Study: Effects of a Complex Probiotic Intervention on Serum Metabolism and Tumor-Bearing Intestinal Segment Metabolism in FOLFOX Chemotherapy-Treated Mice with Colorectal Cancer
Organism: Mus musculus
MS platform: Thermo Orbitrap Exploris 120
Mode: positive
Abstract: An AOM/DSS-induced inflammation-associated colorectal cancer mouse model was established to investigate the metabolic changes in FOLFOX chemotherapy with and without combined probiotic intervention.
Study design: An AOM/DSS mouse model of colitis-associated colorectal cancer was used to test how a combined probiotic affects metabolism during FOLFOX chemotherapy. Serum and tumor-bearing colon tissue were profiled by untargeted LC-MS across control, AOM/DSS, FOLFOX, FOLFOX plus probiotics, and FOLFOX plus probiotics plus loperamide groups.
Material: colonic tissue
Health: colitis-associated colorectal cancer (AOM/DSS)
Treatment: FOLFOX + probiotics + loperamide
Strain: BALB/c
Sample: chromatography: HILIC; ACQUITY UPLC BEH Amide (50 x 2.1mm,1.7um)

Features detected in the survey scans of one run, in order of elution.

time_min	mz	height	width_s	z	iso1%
2.87	204.995	1.8e6	7	-	-
2.87	398.033	1.5e6	9	1	7
2.87	618.145	1.5e6	3	1	22
2.87	523.048	1.4e6	8	1	12
2.87	171.124	1.4e6	4	-	-
2.87	330.010	1.2e6	9	-	-
2.87	288.983	7.8e5	6	-	-
2.87	325.162	7.2e5	4	-	-
2.87	331.197	6.0e5	3	-	-
2.87	234.027	3.1e5	3	-	-
2.87	153.088	2.7e5	8	-	-
2.87	216.054	2.7e5	3	-	-
2.87	593.535	2.6e5	3	-	-
2.87	314.138	2.5e5	3	-	-
2.87	318.060	2.2e5	3	-	-
2.87	80.049	2.2e5	3	-	-
2.88	265.070	1.3e6	4	1	17
2.88	219.097	7.3e5	3	-	-
2.88	200.077	6.7e5	3	-	-
2.88	241.103	5.0e5	4	-	-
2.88	148.097	4.7e5	5	-	-
2.88	147.113	4.6e5	9	-	-
2.88	390.085	3.9e5	3	-	-
2.88	222.059	3.1e5	5	-	-
2.88	101.071	2.7e5	12	-	-
2.88	640.114	2.4e5	3	-	-
2.89	269.161	2.8e6	5	1	13
2.89	124.024	1.8e6	8	-	-
2.89	241.079	5.0e5	3	-	-
2.89	313.162	4.5e5	3	-	-
2.89	310.965	3.3e5	5	-	-
2.89	420.001	3.0e5	4	-	-
2.90	242.150	9.7e5	4	-	-
2.90	278.117	5.0e5	3	-	-
2.90	435.977	2.5e5	3	-	-
2.91	188.176	2.6e6	17	1	10
2.91	147.044	1.2e6	3	-	-
2.91	329.065	1.1e6	3	-	-
2.91	345.043	8.3e5	3	-	-
2.91	123.044	7.8e5	3	-	-
2.91	307.096	6.3e5	3	-	-
2.91	557.125	6.2e5	3	-	-
2.91	371.265	5.6e5	7	1	18
2.91	454.080	4.9e5	3	-	-
2.91	98.975	4.1e5	7	-	-
2.91	162.113	4.0e5	6	-	-
2.91	212.103	3.9e5	3	-	-
2.91	232.154	3.6e5	3	-	-
2.91	130.104	3.4e5	8	-	-
2.91	101.107	3.4e5	5	-	-
2.91	420.018	2.8e5	5	-	-
2.91	223.031	2.7e5	3	-	-
2.91	225.207	2.7e5	14	-	-
2.92	141.066	2.6e6	3	-	-
2.92	129.113	2.3e6	7	-	-
2.92	106.086	2.1e6	3	-	-
2.92	119.118	2.0e6	4	-	-
2.92	136.076	1.9e6	3	1	13
2.92	83.060	1.6e6	14	-	-
2.92	169.986	9.3e5	6	-	-
2.92	200.023	8.9e5	10	-	-
2.92	184.045	7.2e5	9	-	-
2.92	185.960	5.8e5	4	-	-
2.92	433.248	5.6e5	3	-	-
2.92	97.076	5.4e5	13	-	-
2.92	357.213	4.6e5	3	-	-
2.92	164.109	4.6e5	5	-	-
2.92	286.053	4.2e5	3	-	-
2.92	98.071	2.4e5	13	-	-
2.92	316.187	2.3e5	7	-	-
2.94	309.138	2.6e6	3	1	22
2.94	318.191	1.3e6	3	-	-
2.94	188.128	1.3e6	4	-	-
2.94	188.074	1.1e6	5	-	-
2.94	171.149	7.1e5	20	-	-
2.94	170.063	6.6e5	3	-	-
2.94	184.003	4.0e5	4	-	-
2.94	145.133	4.0e5	3	-	-
2.94	226.045	3.4e5	3	-	-
2.95	142.035	1.6e6	10	1	17
2.95	161.128	7.5e5	3	-	-
2.95	331.208	4.3e5	5	-	-
2.96	246.145	8.9e5	2	-	-
2.96	274.049	5.7e5	5	-	-
2.96	104.103	3.8e5	5	-	-
2.96	286.176	3.4e5	9	-	-
2.97	323.218	2.9e6	3	-	-
2.97	198.061	2.9e6	3	-	-
2.97	145.049	2.8e6	3	-	-
2.97	85.030	2.8e6	3	-	-
2.97	305.207	2.6e6	3	-	-
2.97	85.028	1.8e6	3	-	-
2.97	239.087	1.6e6	3	-	-
2.97	313.124	1.4e6	3	-	-
2.97	255.065	1.3e6	3	-	-
2.97	117.068	1.1e6	3	-	-
2.97	406.124	1.1e6	3	-	-
2.97	144.102	9.9e5	3	-	-
2.97	286.114	9.7e5	3	-	-
2.97	100.113	8.0e5	3	-	-
2.97	307.223	7.7e5	2	-	-
2.97	220.043	4.9e5	3	-	-
2.97	85.027	4.4e5	3	-	-
2.97	100.111	3.5e5	3	-	-
2.97	139.988	3.2e5	11	-	-
2.98	323.039	2.7e6	4	-	-
2.98	237.181	6.3e5	5	-	-
2.98	329.032	5.9e5	4	-	-
2.99	201.934	7.4e5	5	-	-
2.99	174.124	3.6e5	4	-	-
3.00	278.952	2.8e6	8	1	17
3.00	160.901	2.2e6	3	-	-
3.00	193.980	1.9e6	2	-	-
3.00	183.005	1.8e6	3	-	-
3.00	294.929	1.8e6	8	-	-
3.00	203.175	1.7e6	3	-	-
3.00	316.785	1.7e6	2	-	-
3.00	119.118	1.6e6	3	-	-
3.00	350.896	4.6e5	3	-	-
3.00	193.961	4.2e5	5	-	-
3.01	438.033	2.6e6	2	-	-
3.01	376.929	2.4e6	7	1	17
3.01	218.943	2.1e6	6	-	-
3.01	289.959	1.9e6	3	-	-
3.01	140.047	1.9e6	5	-	-
3.01	392.906	1.4e6	6	-	-
3.01	485.913	1.2e6	3	-	-
3.01	389.934	9.9e5	3	-	-
3.01	193.998	9.8e5	4	-	-
3.01	139.914	9.4e5	8	-	-
3.01	156.042	9.2e5	6	-	-
3.01	279.110	8.7e5	5	-	-
3.01	189.967	4.9e5	6	-	-
3.01	203.982	4.2e5	7	-	-
3.01	257.993	3.7e5	5	-	-
3.01	394.904	3.2e5	5	-	-
3.01	291.975	3.0e5	5	-	-
3.02	316.920	2.9e6	5	1	7
3.02	414.897	1.8e6	4	1	10
3.02	866.687	1.4e6	3	-	-
3.02	583.891	9.0e5	3	-	-
3.02	474.906	8.9e5	6	1	31
3.02	490.883	7.2e5	5	-	-
3.02	681.867	7.1e5	2	-	-
3.02	237.892	6.7e5	5	-	-
3.02	572.882	5.5e5	5	1	37
3.02	356.855	5.3e5	5	-	-
3.02	454.832	4.9e5	5	-	-
3.02	935.641	4.9e5	3	-	-
3.02	588.860	4.0e5	4	-	-
3.02	208.013	3.9e5	5	-	-
3.02	650.786	3.4e5	3	-	-
3.02	334.919	3.2e5	6	-	-
3.02	389.952	3.1e5	4	-	-
3.02	614.812	3.1e5	5	-	-
3.02	473.784	3.0e5	5	-	-
3.02	492.882	2.4e5	5	-	-
3.02	293.858	2.3e5	5	-	-
3.02	308.850	2.3e5	3	-	-
3.04	238.913	2.8e6	5	-	-
3.04	960.691	2.6e6	3	1	40
3.04	920.755	2.2e6	3	-	-
3.04	318.878	2.0e6	4	-	-
3.04	922.755	1.7e6	3	-	-
3.04	388.860	1.5e6	5	-	-
3.04	728.799	1.4e6	3	-	-
3.04	814.722	1.4e6	3	-	-
3.04	1060.656	1.3e6	3	-	-
3.04	826.778	1.3e6	3	-	-
3.04	767.721	1.1e6	3	-	-
3.04	140.936	1.1e6	5	-	-
3.04	474.803	1.1e6	3	-	-
3.04	512.874	1.1e6	4	-	-
3.04	884.674	1.1e6	3	-	-
3.04	376.826	1.0e6	5	-	-
3.04	865.701	1.0e6	3	-	-
3.04	786.694	8.9e5	3	-	-
3.04	1062.642	8.9e5	3	-	-
3.04	717.741	8.7e5	3	-	-
3.04	785.701	8.3e5	3	-	-
3.04	804.672	8.2e5	3	-	-
3.04	883.679	8.0e5	3	-	-
3.04	835.685	7.8e5	3	-	-
3.04	610.851	7.5e5	3	-	-
3.04	834.687	7.1e5	3	-	-
3.04	836.675	6.9e5	3	-	-
3.04	514.832	6.8e5	3	-	-
3.04	736.713	6.7e5	3	-	-
3.04	610.718	6.6e5	3	-	-
3.04	966.644	6.1e5	3	-	-
3.04	416.855	6.0e5	3	-	-
3.04	94.932	6.0e5	5	-	-
3.04	320.876	5.6e5	3	-	-
3.04	904.637	4.9e5	3	-	-
3.04	965.660	4.8e5	3	-	-
3.04	572.784	4.7e5	3	-	-
3.04	390.858	4.5e5	4	-	-
3.04	74.085	4.5e5	3	-	-
3.04	490.833	4.5e5	3	-	-
3.04	722.729	4.5e5	3	-	-
3.04	335.868	4.4e5	4	-	-
3.04	514.871	4.3e5	3	-	-
3.04	710.791	4.0e5	4	-	-
3.04	984.633	3.9e5	3	-	-
3.04	708.828	3.9e5	3	-	-
3.04	708.694	3.5e5	3	-	-
3.04	588.811	3.4e5	3	-	-
3.04	915.675	3.2e5	3	-	-
3.04	516.832	3.1e5	5	-	-
3.04	436.864	3.1e5	3	-	-
3.04	334.865	3.0e5	5	-	-
3.04	670.860	2.9e5	3	-	-
3.04	94.925	2.5e5	5	-	-
3.04	222.900	2.5e5	3	-	-
3.04	83.224	2.5e5	3	-	-
3.04	77.928	2.4e5	5	-	-
3.04	225.970	2.2e5	5	-	-
3.05	668.737	2.0e6	5	1	25
3.05	532.805	1.4e6	5	-	-
3.05	334.873	1.3e6	5	-	-
3.05	608.718	1.0e6	5	-	-
3.05	220.901	9.9e5	5	-	-
3.05	624.750	9.3e5	3	-	-
3.05	526.772	8.8e5	5	-	-
3.05	122.924	8.5e5	5	-	-
3.05	806.655	8.4e5	3	-	-
3.05	432.851	8.2e5	3	-	-
3.05	728.762	7.7e5	5	1	30
3.05	194.905	7.2e5	5	-	-
3.05	706.696	6.8e5	4	-	-
3.05	1064.627	5.7e5	3	-	-
3.05	112.896	4.1e5	6	-	-
3.05	837.662	3.9e5	3	1	76
3.05	512.740	3.7e5	5	-	-
3.05	433.845	3.6e5	3	-	-
3.05	362.904	3.3e5	3	-	-
3.05	552.809	3.2e5	4	-	-
3.05	534.825	3.1e5	3	-	-
3.05	79.990	2.9e5	6	-	-
3.05	178.863	2.5e5	6	-	-
3.05	902.648	2.3e5	3	-	-
3.05	432.792	2.2e5	5	-	-
3.06	428.796	2.9e6	5	-	-
3.06	472.785	2.9e6	5	-	-
3.06	180.871	2.4e6	7	-	-
3.06	630.782	2.3e6	5	1	17
3.06	632.761	1.3e6	5	-	-
3.06	474.784	1.1e6	5	-	-
3.06	570.760	1.0e6	5	-	-
3.06	670.719	8.8e5	5	-	-
3.06	378.842	8.6e5	3	-	-
3.06	182.888	8.3e5	4	-	-
3.06	510.741	7.2e5	5	-	-
3.06	166.951	6.5e5	5	-	-
3.06	280.865	6.4e5	4	-	-
3.06	534.805	6.0e5	5	-	-
3.06	294.879	5.9e5	5	-	-
3.06	380.839	5.5e5	3	-	-
3.06	572.762	5.0e5	4	-	-
3.06	634.765	4.1e5	4	-	-
3.06	184.885	3.9e5	3	-	-
3.06	282.863	3.3e5	3	-	-
3.06	574.742	2.8e5	4	-	-
3.07	412.764	2.8e6	5	-	-
3.07	86.909	2.5e6	5	-	-
3.07	274.852	1.8e6	6	-	-
3.07	374.809	1.3e6	6	-	-
3.07	414.762	1.3e6	5	-	-
3.07	474.764	1.2e6	5	-	-
3.07	770.679	7.8e5	5	-	-
3.07	634.740	7.4e5	5	-	-
3.07	222.823	6.8e5	4	-	-
3.07	672.697	6.1e5	3	-	-
3.07	534.784	5.8e5	6	-	-
3.07	476.763	5.5e5	5	-	-
3.07	276.850	5.1e5	6	-	-
3.07	376.807	5.1e5	5	-	-
3.07	572.740	4.9e5	5	-	-
3.07	574.718	4.4e5	3	-	-
3.07	224.821	3.4e5	3	-	-
3.07	810.613	3.1e5	3	-	-
3.07	334.814	2.7e5	5	-	-
3.07	98.926	2.6e5	7	-	-
3.07	566.708	2.5e5	5	-	-
3.07	536.785	2.3e5	5	-	-
3.07	140.877	2.3e5	3	-	-
3.07	246.156	2.2e5	3	-	-
3.08	636.720	6.0e5	5	-	-
3.08	674.676	5.2e5	5	-	-
3.08	138.919	4.1e5	7	-	-
3.08	536.764	3.7e5	5	-	-
3.08	512.720	3.0e5	3	-	-
3.08	550.677	2.3e5	5	-	-
3.09	70.065	2.2e6	6	-	-
3.09	414.744	1.8e6	5	-	-
3.09	129.113	1.4e6	6	1	6
3.09	376.788	1.3e6	5	-	-
3.09	276.831	9.9e5	6	-	-
3.09	234.840	9.5e5	5	-	-
3.09	176.888	5.9e5	7	-	-
3.09	378.786	4.8e5	5	-	-
3.09	384.082	3.3e5	3	-	-
3.09	338.831	3.2e5	5	-	-
3.09	278.829	3.1e5	5	-	-
3.09	438.788	3.0e5	5	-	-
3.09	454.697	2.6e5	5	-	-
3.10	370.754	2.5e6	5	-	-
3.10	174.124	2.1e6	4	1	7
3.10	476.744	1.7e6	5	-	-
3.10	83.060	1.0e6	2	-	-
3.10	478.742	7.8e5	5	-	-
3.10	416.742	7.2e5	6	-	-
3.10	452.699	5.9e5	5	-	-
3.10	318.783	4.8e5	6	-	-
3.10	538.743	4.5e5	5	1	22
3.10	516.698	4.4e5	5	-	-
3.10	876.570	4.3e5	5	1	50
3.10	227.032	4.0e5	3	-	-
3.10	120.048	3.4e5	11	-	-
3.10	642.697	2.8e5	5	-	-
3.11	638.699	1.8e6	5	1	21
3.11	576.699	1.2e6	5	1	20
3.11	372.752	1.2e6	5	-	-
3.11	676.653	9.8e5	5	1	29
3.11	162.112	9.4e5	3	-	-
3.11	260.171	9.2e5	5	1	10
3.11	514.699	8.1e5	5	-	-
3.11	738.654	5.3e5	5	1	34
3.11	776.611	4.5e5	5	1	48
3.11	415.738	4.4e5	9	-	-
3.11	838.613	4.4e5	4	1	35
3.11	614.654	3.0e5	5	-	-
3.11	255.145	3.0e5	5	-	-
3.11	622.726	2.6e5	8	-	-
3.11	736.676	2.4e5	5	-	-
3.11	976.527	2.2e5	3	1	54
3.11	714.610	2.2e5	3	-	-
3.12	354.780	3.9e5	11	-	-
3.12	229.155	3.8e5	13	-	-
3.12	477.739	3.1e5	9	-	-
3.12	142.035	2.5e5	14	-	-
3.12	256.082	2.2e5	3	-	-
3.14	83.060	1.3e6	3	-	-
3.14	86.909	6.5e5	5	-	-
3.14	114.031	4.9e5	3	-	-
3.14	151.144	3.1e5	3	-	-
3.15	159.194	1.2e6	3	-	-
3.15	122.082	9.5e5	3	-	-
3.15	125.086	5.1e5	3	-	-
3.15	84.128	3.3e5	3	-	-
3.15	274.151	3.3e5	3	-	-
3.16	167.244	2.6e6	3	-	-
3.16	83.120	1.2e6	4	-	-
3.16	170.254	5.6e5	3	-	-
3.16	86.129	5.2e5	5	-	-
3.16	333.793	4.6e5	11	-	-
3.17	377.783	2.2e5	10	-	-
3.18	217.118	2.8e6	3	1	10
3.18	298.813	8.8e5	12	-	-
3.18	146.081	7.8e5	5	-	-
3.19	196.097	9.0e5	3	-	-
3.19	131.118	7.3e5	8	-	-
3.19	259.140	3.1e5	4	-	-
3.19	186.112	3.0e5	4	-	-
3.20	283.062	1.2e6	3	-	-
3.20	184.090	1.2e6	3	1	10
3.20	90.055	9.3e5	6	-	-
3.20	127.098	7.7e5	11	-	-
3.20	285.119	5.3e5	3	-	-
3.20	228.080	3.7e5	3	-	-
3.20	117.102	3.2e5	8	-	-
3.20	277.826	2.7e5	12	-	-
3.20	362.109	2.7e5	3	-	-
3.20	332.031	2.4e5	8	-	-
3.20	205.118	2.3e5	10	-	-
3.20	378.081	2.2e5	3	-	-
3.20	409.244	2.2e5	4	-	-
3.21	146.165	2.9e6	14	1	8
3.21	199.119	2.3e6	4	1	8
3.21	112.087	2.2e6	9	1	5
3.21	75.055	1.3e6	10	-	-
3.21	143.081	9.1e5	3	-	-
3.21	104.070	8.5e5	5	-	-
3.21	99.092	5.8e5	9	-	-
3.21	195.881	4.5e5	13	-	-
3.21	88.087	3.4e5	6	-	-
3.21	168.077	2.9e5	6	-	-
3.21	300.811	2.9e5	12	-	-
3.21	157.097	2.8e5	4	-	-
3.21	226.154	2.4e5	7	-	-
3.23	70.065	2.3e6	10	1	7
3.23	118.086	2.1e6	9	1	6
3.23	74.096	1.2e6	9	-	-
3.23	127.123	5.5e5	9	-	-
3.23	88.112	4.4e5	8	-	-
3.23	216.868	3.8e5	9	-	-
3.23	207.097	3.5e5	7	-	-
3.23	375.199	3.0e5	7	-	-
3.24	83.060	2.1e6	8	1	5
3.24	165.051	1.9e6	14	1	10
